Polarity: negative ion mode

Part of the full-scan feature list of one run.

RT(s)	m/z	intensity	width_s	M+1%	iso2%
1117	217.858	1.9e1	5	-	-
1117	156.898	9.2e0	6	-	-
1118	638.660	3.0e0	6	-	-
1118	116.929	1.7e1	9	-	-
1118	103.920	1.2e1	6	-	-
1118	412.758	4.1e0	4	-	-
1119	145.931	1.5e1	6	-	-
1119	104.923	3.0e0	4	-	-
1119	128.936	4.1e0	7	-	-
1119	210.950	4.1e0	10	-	-
1120	162.978	9.9e0	6	-	-
1120	186.891	5.1e0	5	-	-
1120	137.007	4.9e1	4	-	-
1120	190.929	3.6e1	20	-	-
1120	134.989	1.0e1	12	-	-
1121	134.982	6.9e0	6	-	-
1121	101.940	6.1e0	8	-	-
1121	100.940	4.1e0	5	-	-
1122	218.865	1.7e1	11	-	-
1122	180.900	6.1e0	3	-	-
1122	278.858	3.0e0	6	-	-
1123	307.862	1.8e1	4	-	-
1124	297.831	7.1e0	5	-	-
1124	136.916	6.1e0	3	-	-
1124	230.863	5.1e0	6	-	-
1124	215.852	3.0e0	2	-	-
1124	100.951	6.1e0	6	-	-
1125	218.860	1.9e1	5	-	-
1125	101.939	9.1e0	2	-	-
1125	164.891	6.1e0	6	-	-
1125	401.814	3.6e0	3	-	-
1126	103.923	9.1e0	4	-	-
1126	172.869	5.1e0	6	-	-
1126	147.884	3.0e0	3	-	-
1126	152.889	1.1e1	6	-	-
1126	104.921	3.0e0	4	-	-
1127	352.844	9.1e0	7	-	-
1127	229.015	7.1e0	4	-	-
1127	117.935	5.1e0	6	-	-
1127	174.877	1.1e1	2	-	-
1127	178.974	7.1e0	5	-	-
1127	171.870	6.1e0	5	-	-
1128	162.984	1.2e1	4	-	-
1128	387.785	3.0e0	5	-	-
1128	217.864	2.0e1	6	-	-
1128	103.918	1.2e1	5	-	-
1129	116.923	1.4e1	3	-	-
1130	218.870	1.4e1	2	-	-
1130	156.892	8.1e0	2	-	-
1130	134.865	6.7e0	4	-	-
1130	136.865	5.1e0	5	-	-
1130	150.914	7.1e0	3	-	-
1132	457.764	1.1e1	5	-	-
1132	105.935	5.9e0	8	-	-
1133	206.970	1.4e1	4	-	-
1133	143.897	4.1e0	3	-	-
1134	173.872	2.1e1	12	-	-
1134	174.875	1.1e1	4	-	-
1134	134.869	7.1e0	4	-	-
1134	180.888	5.1e0	3	-	-
1135	103.918	1.1e1	3	-	-
1135	148.897	4.1e0	5	-	-
1136	118.992	7.0e0	6	-	-
1137	537.693	4.1e0	4	-	-
1137	134.866	8.1e0	5	-	-
1137	200.867	4.1e0	6	-	-
1138	162.900	1.1e1	3	-	-
1138	115.922	5.1e0	5	-	-
1138	162.984	1.4e1	7	-	-
1138	206.914	5.1e0	3	-	-
1139	144.882	4.1e0	4	-	-
1139	217.861	2.0e1	12	-	-
1140	136.913	4.1e0	3	-	-
1141	352.854	1.3e1	9	-	-
1141	548.740	3.0e0	5	-	-
1141	150.918	8.1e0	4	-	-
1141	469.783	6.6e0	4	-	-
1141	219.879	4.1e0	5	-	-
1142	262.852	1.7e1	5	-	-
1142	146.939	2.4e1	7	-	-
1142	263.864	1.7e1	3	-	-
1143	101.945	8.4e0	9	-	-
1143	104.924	3.0e0	4	-	-
1143	103.920	1.3e1	8	-	-
1143	114.941	3.0e0	3	-	-
1144	132.870	6.1e0	8	-	-
1144	162.893	1.2e1	3	-	-
1145	586.697	3.0e0	4	-	-
1147	100.933	6.1e0	5	-	-
1147	183.015	2.0e1	4	-	-
1147	395.822	5.7e0	4	-	-
1149	160.893	5.6e0	4	-	-
1149	129.879	5.8e0	7	-	-
1150	146.936	1.9e1	3	-	-
1150	118.994	8.1e0	4	-	-
1150	104.920	4.1e0	4	-	-
1151	174.877	1.0e1	2	-	-
1151	136.877	3.8e0	5	-	-
1151	103.916	1.3e1	3	-	-
1151	161.892	5.7e0	3	-	-
